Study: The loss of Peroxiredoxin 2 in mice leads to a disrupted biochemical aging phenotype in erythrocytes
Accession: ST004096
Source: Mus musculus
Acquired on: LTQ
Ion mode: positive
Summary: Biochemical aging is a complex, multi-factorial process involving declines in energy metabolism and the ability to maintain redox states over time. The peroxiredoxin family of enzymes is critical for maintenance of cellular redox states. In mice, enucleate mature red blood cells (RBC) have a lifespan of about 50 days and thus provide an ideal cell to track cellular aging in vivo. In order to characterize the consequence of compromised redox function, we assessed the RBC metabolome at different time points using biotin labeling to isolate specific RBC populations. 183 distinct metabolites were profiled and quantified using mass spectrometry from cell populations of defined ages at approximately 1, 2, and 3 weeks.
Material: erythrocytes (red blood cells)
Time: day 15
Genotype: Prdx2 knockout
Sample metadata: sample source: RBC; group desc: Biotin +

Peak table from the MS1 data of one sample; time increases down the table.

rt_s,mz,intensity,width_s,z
347,859.6,1.4e4,7,-
347,543.4,1.3e4,3,-
347,284.4,1.3e4,4,-
347,591.5,1.2e4,4,-
347,336.5,3.5e4,8,-
347,349.3,2.4e4,4,-
347,351.5,2.4e4,6,-
347,717.6,2.2e4,3,-
347,848.5,2.1e4,10,-
347,251.1,2.0e4,14,-
347,872.4,1.8e4,6,-
347,700.4,1.7e4,2,-
347,517.5,1.6e4,6,-
347,381.4,1.2e4,8,-
348,180.2,8.2e4,10,-
348,526.0,7.8e4,3,1
348,467.2,7.4e4,2,1
348,164.2,3.7e4,17,-
348,586.8,2.9e4,4,-
348,585.8,2.9e4,4,-
348,425.7,2.9e4,3,-
348,127.2,2.3e4,11,-
348,858.0,2.3e4,7,-
348,636.4,2.3e4,4,-
348,379.3,2.0e4,6,-
348,867.1,1.9e4,2,-
348,276.2,1.3e4,10,-
348,535.6,1.2e4,4,-
348,525.4,4.2e4,2,-
348,477.6,2.5e4,2,-
348,434.4,2.4e4,2,-
348,211.1,2.3e4,8,-
348,326.3,2.0e4,5,-
348,243.2,1.8e4,4,-
348,287.1,1.7e4,2,-
348,303.3,1.5e4,8,-
348,193.1,1.5e4,16,-
348,512.4,1.4e4,4,-
348,260.1,1.3e4,10,-
348,914.3,1.3e4,4,-
348,348.1,1.2e4,8,-
348,911.4,1.1e4,6,-
349,813.5,5.7e4,11,-
349,826.4,4.6e4,7,-
349,533.3,2.8e4,2,-
349,585.2,2.7e4,4,-
349,801.0,2.5e4,4,-
349,882.3,2.3e4,3,-
349,368.4,2.2e4,5,-
349,874.6,2.2e4,3,-
349,322.4,2.1e4,5,-
349,447.4,1.8e4,4,-
349,317.2,1.7e4,9,-
349,309.2,1.6e4,4,-
349,250.1,1.5e4,4,-
349,577.4,1.4e4,2,-
349,333.3,1.2e4,2,-
349,873.7,1.1e4,7,-
349,853.7,3.7e4,5,-
349,412.9,3.6e4,4,-
349,821.7,2.6e4,5,-
349,920.2,1.5e4,3,-
349,738.4,1.3e4,7,-
349,502.9,1.3e4,4,-
349,652.5,1.2e4,6,-
349,406.5,1.1e4,4,-
349,834.6,5.5e4,5,-
349,532.3,2.2e4,6,-
349,455.0,1.6e4,4,-
349,754.7,1.1e4,3,-
350,828.8,3.0e4,2,-
350,383.4,2.5e4,11,-
350,501.8,2.3e4,3,-
350,232.1,2.2e4,7,-
350,604.7,2.1e4,2,-
350,534.5,1.8e4,2,-
350,588.0,1.3e4,4,-
350,691.8,1.2e4,3,-
350,104.2,2.1e4,2,-
350,781.9,1.9e4,1,-
350,220.1,1.8e4,8,-
350,686.5,1.5e4,3,-
350,888.6,1.4e4,2,-
350,747.8,1.3e4,3,-
350,237.2,1.2e4,19,-
351,411.1,8.6e4,5,-
351,868.3,7.1e4,3,-
351,369.4,4.8e4,3,-
351,375.3,4.6e4,2,-
351,409.3,4.1e4,3,-
351,606.2,2.6e4,4,-
351,734.0,2.2e4,5,-
351,650.5,1.9e4,5,-
351,610.0,1.7e4,2,1
351,321.2,1.6e4,2,-
351,523.9,1.6e4,3,-
351,598.4,1.5e4,2,-
351,647.6,1.4e4,3,-
351,263.2,1.1e4,3,-
351,374.1,4.2e4,3,-
351,897.3,3.5e4,4,1
351,667.4,2.8e4,2,-
351,100.2,2.3e4,5,-
351,328.3,1.8e4,8,-
351,340.3,1.6e4,3,-
351,612.1,1.3e4,2,-
351,662.5,1.1e4,4,-
351,373.3,5.9e4,2,-
351,604.3,3.0e4,4,-
351,900.1,2.5e4,6,-
351,357.3,2.1e4,2,-
351,255.2,2.0e4,3,-
351,856.5,2.0e4,5,-
351,673.9,1.4e4,2,-
351,128.2,1.4e4,5,-
351,311.2,1.3e4,4,-
351,695.7,1.1e4,2,-
351,665.7,1.1e4,6,-
352,284.3,7.2e4,3,1
352,435.4,5.3e4,4,-
352,898.2,5.0e4,3,1
352,601.4,4.5e4,3,-
352,379.3,3.4e4,3,-
352,148.4,2.8e4,4,-
352,746.3,2.7e4,6,-
352,844.6,2.7e4,4,1
352,859.8,2.3e4,9,-
352,891.4,2.1e4,4,-
352,646.3,1.9e4,5,-
352,194.2,1.7e4,6,-
352,372.2,1.7e4,6,-
352,754.3,1.6e4,4,-
352,293.2,1.4e4,6,-
352,452.3,1.3e4,4,-
352,555.3,1.2e4,4,-
352,261.3,1.2e4,7,-
352,238.2,1.1e4,7,-
352,420.1,5.5e4,10,-
352,623.6,3.9e4,5,-
352,675.4,3.5e4,3,1
352,453.2,3.1e4,5,-
352,455.2,3.0e4,13,-
352,882.6,2.9e4,2,-
352,407.0,2.8e4,4,-
352,304.2,2.8e4,3,-
352,377.2,2.3e4,8,-
352,190.1,2.2e4,9,-
352,878.6,2.1e4,10,-
352,381.2,2.0e4,3,-
352,902.6,2.0e4,3,-
352,651.4,1.8e4,8,-
352,886.2,1.8e4,3,-
352,713.2,1.7e4,5,-
352,559.9,1.6e4,3,-
352,917.7,1.3e4,8,-
353,860.5,7.9e4,3,1
353,579.6,4.9e4,1,-
353,510.3,3.5e4,4,-
353,927.4,3.0e4,5,-
353,697.7,2.0e4,2,-
353,528.3,1.7e4,21,-
353,674.8,1.7e4,4,-
353,755.5,1.4e4,4,-
353,889.4,1.3e4,4,-
353,743.3,1.1e4,4,-
353,790.5,5.7e4,9,1
353,557.5,5.4e4,2,-
353,626.3,2.0e4,8,-
353,890.0,2.0e4,7,-
353,306.3,2.0e4,8,-
353,327.3,1.9e4,5,-
353,901.4,1.9e4,3,-
353,914.6,1.8e4,4,-
353,565.9,1.8e4,5,-
353,541.4,1.8e4,6,-
353,233.2,1.6e4,3,-
353,265.2,1.6e4,4,-
353,877.4,1.5e4,8,-
353,253.1,1.4e4,3,-
353,826.9,8.2e4,2,-
353,822.4,7.8e4,3,-
353,823.7,7.7e4,2,-
353,503.4,7.5e4,3,1
353,431.4,6.2e4,2,-
353,410.8,5.7e4,3,-
353,427.2,4.6e4,2,-
353,409.8,4.6e4,2,-
353,206.2,4.2e4,15,-
353,177.0,3.8e4,10,-
353,428.1,3.7e4,3,-
353,821.3,3.5e4,3,-
353,403.3,2.9e4,5,-
353,385.5,2.9e4,5,-
353,389.4,2.9e4,5,-
353,346.4,2.8e4,4,-
353,756.5,2.7e4,6,-
353,461.3,2.6e4,5,-
353,852.5,2.5e4,7,-
353,849.5,2.2e4,4,-
353,515.5,2.2e4,6,-
353,337.2,2.0e4,4,-
353,537.8,2.0e4,2,-
353,264.2,1.9e4,2,-
353,841.8,1.9e4,8,-
353,540.1,1.8e4,5,-
353,446.3,1.7e4,9,-
353,864.2,1.6e4,6,-
353,884.7,1.6e4,4,-
353,271.2,1.4e4,7,-
353,277.2,1.3e4,11,-
353,851.6,1.2e4,5,-
353,458.2,1.1e4,5,-
354,766.4,5.7e4,4,-
354,520.0,5.1e4,2,1
354,818.2,4.6e4,3,-
354,513.5,4.3e4,2,1
354,184.1,4.2e4,11,-
354,875.6,2.7e4,4,-
354,686.3,2.3e4,2,1
354,874.1,2.2e4,5,-
354,615.6,1.9e4,5,-
354,606.8,1.9e4,5,-
354,928.3,1.8e4,6,-
354,432.7,1.8e4,4,-
354,726.0,1.7e4,4,-
354,143.2,1.6e4,5,-
354,483.4,1.6e4,4,-
354,192.1,1.5e4,10,-
354,630.2,1.5e4,6,-
354,236.2,1.4e4,16,-
354,729.7,1.3e4,3,-
354,219.1,1.3e4,9,-
354,794.4,7.7e4,6,-
354,824.6,7.1e4,4,-
354,422.1,7.0e4,3,1
354,436.2,5.5e4,3,1
354,463.9,5.2e4,3,-
354,818.8,4.7e4,4,-
354,926.5,4.1e4,6,-
354,819.6,4.0e4,2,-
354,645.3,3.9e4,6,-
354,624.2,3.5e4,4,1
354,814.5,2.8e4,8,-
354,773.5,2.7e4,6,-
354,892.0,2.5e4,5,-
354,723.4,2.4e4,4,-
354,536.0,2.3e4,2,-
354,685.2,2.3e4,4,-
354,310.2,2.2e4,3,-
354,191.1,1.8e4,10,-
354,688.4,1.8e4,10,-
354,524.4,1.6e4,3,-
354,903.4,1.6e4,7,-
354,334.3,1.5e4,7,-
354,706.4,1.2e4,5,-
354,501.3,1.2e4,2,-
355,405.4,7.0e4,4,-
355,436.0,6.7e4,4,-
355,195.0,6.2e4,7,-
355,203.1,4.8e4,25,-
355,831.9,3.8e4,4,-
355,896.9,3.3e4,3,-
355,561.3,2.1e4,2,-
355,666.7,1.8e4,6,-
355,721.2,1.7e4,3,-
355,486.2,1.6e4,5,-
355,646.9,1.5e4,3,-
355,363.2,1.4e4,2,-
355,242.3,1.1e4,5,-
355,776.9,7.7e4,2,1
355,205.1,7.0e4,25,-
355,783.5,4.5e4,5,-
355,763.5,4.2e4,4,-
355,776.0,4.0e4,4,-
355,207.1,3.4e4,8,-
355,371.2,3.4e4,3,-
355,490.3,3.2e4,2,-
355,421.3,2.9e4,4,-
355,430.1,2.4e4,2,-
355,629.0,2.3e4,2,-
355,500.3,2.2e4,5,-
355,301.2,2.1e4,9,-
355,476.3,2.0e4,5,-
355,305.2,2.0e4,6,-
355,846.5,1.7e4,11,-
355,878.8,1.5e4,2,-
355,387.3,5.4e4,6,-
355,758.3,5.1e4,3,-
355,477.9,4.7e4,5,-
355,772.6,4.3e4,3,-
355,780.5,4.2e4,5,-
355,784.7,4.2e4,7,-
355,202.1,3.7e4,34,-
355,469.2,2.6e4,3,-
355,212.1,2.4e4,8,-
355,858.6,2.2e4,5,-
355,289.1,2.0e4,3,-
355,731.2,1.9e4,3,-
355,563.3,1.9e4,4,-
355,351.3,1.7e4,7,-
355,153.2,1.6e4,10,-
355,218.1,1.5e4,18,-
355,751.6,1.5e4,5,-
355,311.4,1.4e4,3,-
355,848.0,1.4e4,4,-
355,381.4,1.3e4,5,-
355,247.1,1.1e4,9,-
356,160.3,4.9e4,5,-
356,548.0,4.3e4,3,-
356,548.9,3.7e4,1,-
356,876.5,3.6e4,5,-
356,376.1,3.5e4,3,-
356,546.2,2.9e4,4,-
356,911.5,2.7e4,2,-
356,479.1,2.6e4,3,-
356,465.6,2.3e4,4,-
356,566.4,1.9e4,3,-
356,941.1,1.7e4,6,-
356,314.3,1.5e4,8,-
356,116.2,1.5e4,7,-
356,340.3,1.3e4,6,-
356,637.7,1.3e4,5,-
356,643.1,5.6e4,5,-
356,129.1,4.9e4,10,-
356,547.4,4.2e4,4,-
356,650.2,3.9e4,5,-
356,435.0,3.0e4,3,-
356,830.7,2.9e4,2,-
356,644.6,2.7e4,5,-
356,749.6,2.5e4,5,1
356,774.6,2.3e4,6,-
356,230.2,2.0e4,5,-
356,717.5,1.6e4,3,-
356,689.6,1.5e4,4,-
356,887.6,1.5e4,3,-
356,258.2,1.5e4,12,-
356,429.6,1.4e4,4,-
356,722.5,1.4e4,6,-
356,843.6,1.3e4,5,-
357,149.0,5.9e4,13,-
357,217.2,5.5e4,4,-
357,748.5,2.8e4,5,-
357,157.1,2.7e4,20,-
357,718.5,2.5e4,5,-
357,159.1,2.4e4,12,-
357,243.3,1.9e4,4,-
357,716.3,1.8e4,4,-
357,231.2,1.8e4,6,-
357,508.2,1.6e4,7,-
357,853.4,1.5e4,5,-
357,738.6,1.5e4,3,-
357,244.4,1.5e4,10,-
357,380.3,1.5e4,5,-
357,842.6,1.4e4,6,-
357,132.2,1.4e4,4,-
357,309.3,1.2e4,3,-
357,726.4,1.1e4,4,-
357,428.1,3.1e4,4,-
357,213.1,2.3e4,4,-
357,433.8,2.2e4,3,-
357,738.1,2.2e4,4,-
357,170.2,1.9e4,4,-
357,735.4,1.8e4,4,-
357,222.1,1.7e4,4,-
357,178.1,1.6e4,7,-
357,858.0,1.6e4,3,-
357,221.1,1.6e4,6,-
357,863.5,1.4e4,5,-
357,638.5,1.3e4,5,-
357,534.5,1.3e4,4,-
357,594.1,1.3e4,5,-
358,209.1,3.3e4,23,-
358,433.3,3.0e4,3,-
358,148.3,2.6e4,4,-
358,367.3,2.5e4,8,-
358,273.2,2.5e4,8,-
358,844.6,2.4e4,5,-
358,226.2,2.1e4,10,-
358,215.2,2.1e4,7,-
358,366.2,2.0e4,3,-
358,284.2,2.0e4,3,-
358,901.9,2.0e4,8,-
358,764.5,2.0e4,4,-
358,447.3,2.0e4,3,-
358,697.3,1.6e4,4,-
358,741.0,1.6e4,4,-
358,282.1,1.5e4,2,-
358,457.3,1.4e4,4,-
358,907.2,1.2e4,3,-
358,836.4,6.5e4,5,1
358,829.2,5.6e4,6,-
358,204.2,5.6e4,26,-
358,701.4,5.3e4,3,-
358,431.2,5.0e4,3,-
358,925.9,4.5e4,3,-
358,723.5,3.1e4,3,-
358,383.4,2.5e4,3,-
358,337.1,2.5e4,2,-
358,622.8,2.4e4,6,-
358,779.5,2.3e4,7,-
